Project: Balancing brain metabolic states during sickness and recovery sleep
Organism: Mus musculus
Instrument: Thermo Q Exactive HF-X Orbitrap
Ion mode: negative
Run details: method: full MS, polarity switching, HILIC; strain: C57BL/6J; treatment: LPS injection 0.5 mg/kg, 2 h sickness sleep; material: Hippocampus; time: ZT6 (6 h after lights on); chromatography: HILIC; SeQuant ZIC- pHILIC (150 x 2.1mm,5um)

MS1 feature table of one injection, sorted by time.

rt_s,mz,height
457,73.0294,2.4e6
457,165.0191,1.7e6
457,101.0243,1.5e6
457,85.0294,1.4e6
457,95.9800,1.0e6
457,78.9590,5.7e5
457,123.9018,4.0e5
457,359.0478,3.4e5
458,121.0293,4.1e6
458,138.0195,3.7e6
458,180.0664,1.2e6
458,112.0515,1.2e6
458,185.0123,1.1e6
459,107.0361,1.7e6
459,182.0730,1.6e6
459,208.9856,1.5e6
459,246.0569,7.6e5
459,226.0122,6.0e5
459,196.0744,5.8e5
459,106.0409,5.6e5
459,215.0326,5.4e5
459,132.0565,5.3e5
459,210.9827,4.9e5
459,146.0821,4.6e5
459,109.0405,3.4e5
459,208.9344,3.4e5
461,111.0086,1.7e6
461,159.0773,8.7e5
461,160.0977,4.9e5
462,222.0981,3.1e6
462,101.0242,1.7e6
462,76.9699,8.4e5
462,179.0559,5.0e5
464,351.1987,6.8e5
464,341.1714,6.2e5
464,343.1781,4.8e5
464,393.1609,4.7e5
465,159.0773,1.7e6
465,84.0090,1.4e6
465,166.9935,1.2e6
465,401.1813,7.3e5
465,189.0903,6.3e5
465,391.1542,5.1e5
465,437.0696,4.7e5
465,254.0151,4.7e5
470,107.0361,4.2e6
470,246.0569,1.5e6
470,132.0565,1.4e6
470,196.0647,1.3e6
470,142.9984,1.2e6
470,106.0409,1.2e6
470,208.9856,1.1e6
470,172.9577,9.4e5
470,109.0405,7.0e5
470,226.0122,5.2e5
470,108.0205,4.9e5
470,94.9899,4.7e5
470,134.0358,4.0e5
470,210.9827,3.8e5
472,195.0507,2.3e6
472,112.0514,1.1e6
474,157.0365,1.3e6
475,116.9283,5.4e5
476,96.9695,4.7e6
479,181.0716,3.6e6
480,91.0219,4.4e6
480,157.1232,4.1e6
480,173.0929,1.3e6
480,94.9900,5.2e5
481,175.0245,1.7e6
481,85.0294,1.6e6
481,253.0926,3.2e5
482,174.0167,1.1e6
482,101.0242,1.1e6
482,221.1181,3.6e5
483,87.0086,4.7e6
483,89.0243,3.1e6
483,348.0868,4.0e5
485,166.9935,1.2e6
485,490.0493,3.3e5
486,115.0763,4.9e6
486,500.1255,9.6e5
486,617.2048,8.7e5
486,76.9700,8.3e5
486,519.1863,4.7e5
486,320.0918,4.7e5
486,170.0457,4.5e5
486,518.1359,4.3e5
488,290.0879,1.5e6
489,165.0403,3.4e6
489,174.0168,3.0e6
489,111.0086,2.5e6
489,85.0294,1.6e6
490,166.9935,1.5e6
490,383.0464,1.4e6
490,83.0138,5.0e5
491,91.0220,4.7e6
491,219.1752,3.3e6
491,401.0569,1.1e6
491,333.0494,5.8e5
491,102.0195,4.4e5
492,93.0344,4.2e6
492,87.0450,3.3e6
492,96.9695,2.7e6
492,209.0301,2.4e6
492,99.0086,1.1e6
492,145.0140,9.7e5
492,192.0229,7.8e5
492,347.1028,3.8e5
493,115.0763,5.0e6
493,157.1232,4.4e6
493,121.0293,4.1e6
493,138.0195,4.0e6
493,143.1075,3.4e6
493,111.0086,2.8e6
493,129.0919,2.7e6
493,112.9878,1.0e6
493,115.0035,6.8e5
493,71.0137,6.0e5
493,383.1140,3.8e5
494,101.0242,1.2e6
494,190.0355,8.7e5
494,234.9232,5.9e5
496,101.0606,4.3e6
496,356.9755,4.5e5
496,94.9901,4.2e5
497,174.9565,3.4e6
498,96.9695,2.6e6
498,118.0507,1.0e6
498,76.9699,9.3e5
498,239.0770,3.3e5
499,175.0054,3.3e6
499,124.0071,1.4e6
499,189.0038,4.9e5
499,362.1025,4.2e5
499,372.0306,4.1e5
500,373.0385,2.4e6
500,156.9459,1.3e6
500,572.0798,1.1e6
500,234.9913,4.8e5
500,288.1199,3.4e5
500,350.9885,3.3e5
501,385.0621,4.8e6
501,175.0290,3.8e6
501,89.0243,2.0e6
501,175.0183,1.8e6
501,421.0792,1.6e6
501,350.0488,1.5e6
501,348.9326,9.7e5
501,350.9305,9.2e5
501,365.0357,8.5e5
501,386.1123,7.6e5
501,423.0949,7.3e5
501,278.9982,5.2e5
501,127.0035,4.3e5
501,389.0125,3.9e5
501,393.0129,3.8e5
502,101.0606,4.2e6
502,143.1075,3.2e6
502,253.0019,1.6e6
502,135.0297,1.3e6
502,71.0137,6.9e5
502,437.0193,6.9e5
502,263.0704,6.5e5
502,420.0827,4.9e5
502,201.0210,4.8e5
502,257.0066,4.0e5
502,285.5361,3.3e5
503,91.0219,4.9e6
503,358.0460,3.5e6
503,393.0481,8.9e5
503,322.0211,8.0e5
503,321.0131,3.8e5
503,217.0033,3.6e5
504,271.0037,1.6e6
504,335.0949,1.4e6
504,123.0613,1.2e6
504,113.0242,7.8e5
504,174.3522,5.5e5
504,175.7008,5.5e5
504,86.0008,3.5e5
506,175.0280,3.3e6
506,79.9572,1.8e6
506,175.0386,7.0e5
506,254.6975,5.3e5
507,93.0344,4.5e6
507,138.0194,3.8e6
507,124.0181,1.7e6
507,403.5552,4.8e5
508,299.0533,3.8e5
509,143.1075,3.4e6
510,157.1231,4.3e6
510,101.0606,4.1e6
510,87.0450,3.4e6
510,197.0217,3.4e6
511,78.9589,1.4e6
511,106.9806,8.9e5
512,874.0963,7.6e5
512,80.9650,5.8e5
513,624.0663,1.8e6
